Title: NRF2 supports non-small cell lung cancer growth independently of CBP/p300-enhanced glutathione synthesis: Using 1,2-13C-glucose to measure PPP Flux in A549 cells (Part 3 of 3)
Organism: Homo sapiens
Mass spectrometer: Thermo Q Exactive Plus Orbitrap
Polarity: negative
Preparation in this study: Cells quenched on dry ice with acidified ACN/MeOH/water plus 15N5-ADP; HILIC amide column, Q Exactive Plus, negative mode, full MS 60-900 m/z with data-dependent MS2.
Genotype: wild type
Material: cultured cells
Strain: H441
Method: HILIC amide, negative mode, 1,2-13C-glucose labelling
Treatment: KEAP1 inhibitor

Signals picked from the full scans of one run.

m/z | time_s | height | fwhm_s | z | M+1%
128.996 | 60 | 5.0e5 | 2 | - | -
207.012 | 60 | 4.5e5 | 3 | 1 | 12
119.034 | 60 | 3.8e5 | 12 | - | -
445.200 | 60 | 1.7e6 | 2 | 1 | 22
421.156 | 60 | 1.0e6 | 2 | 1 | 22
431.184 | 60 | 5.7e5 | 2 | 1 | 22
370.916 | 60 | 3.4e5 | 12 | - | -
448.175 | 60 | 9.4e5 | 2 | - | -
61.987 | 61 | 4.5e6 | 5 | - | -
127.000 | 61 | 1.1e6 | 14 | - | -
181.991 | 61 | 9.2e5 | 3 | - | -
185.027 | 61 | 4.9e5 | 4 | - | -
199.170 | 61 | 4.1e5 | 58 | - | -
135.970 | 61 | 7.3e5 | 3 | - | -
132.867 | 61 | 3.7e5 | 7 | - | -
221.022 | 61 | 3.1e5 | 4 | - | -
119.975 | 61 | 1.7e6 | 4 | - | -
128.996 | 61 | 5.5e5 | 2 | - | -
315.229 | 61 | 3.6e5 | 3 | - | -
165.040 | 61 | 4.6e6 | 2 | 1 | 4
115.075 | 61 | 2.2e6 | 4 | 1 | 8
159.065 | 61 | 9.8e5 | 4 | 1 | 9
121.028 | 61 | 9.2e5 | 1 | 1 | 8
225.062 | 61 | 8.8e5 | 2 | - | -
165.019 | 61 | 6.9e5 | 55 | - | -
137.023 | 61 | 5.0e5 | 3 | 1 | 18
152.985 | 61 | 4.4e5 | 3 | - | -
166.040 | 61 | 4.3e5 | 2 | - | -
199.006 | 62 | 1.9e6 | 3 | 1 | 9
68.013 | 62 | 1.6e6 | 2 | 1 | 4
401.078 | 62 | 4.5e5 | 7 | 1 | 24
534.128 | 62 | 3.8e5 | 2 | 1 | 32
121.028 | 63 | 1.0e6 | 2 | - | -
248.080 | 63 | 4.6e5 | 3 | 2 | 29
141.016 | 63 | 4.8e6 | 2 | - | -
447.135 | 63 | 2.8e6 | 2 | 1 | 22
293.176 | 63 | 1.5e6 | 2 | 1 | 16
248.986 | 63 | 3.8e5 | 9 | - | -
124.990 | 63 | 4.3e6 | 3 | 1 | 3
153.981 | 63 | 1.4e6 | 2 | - | -
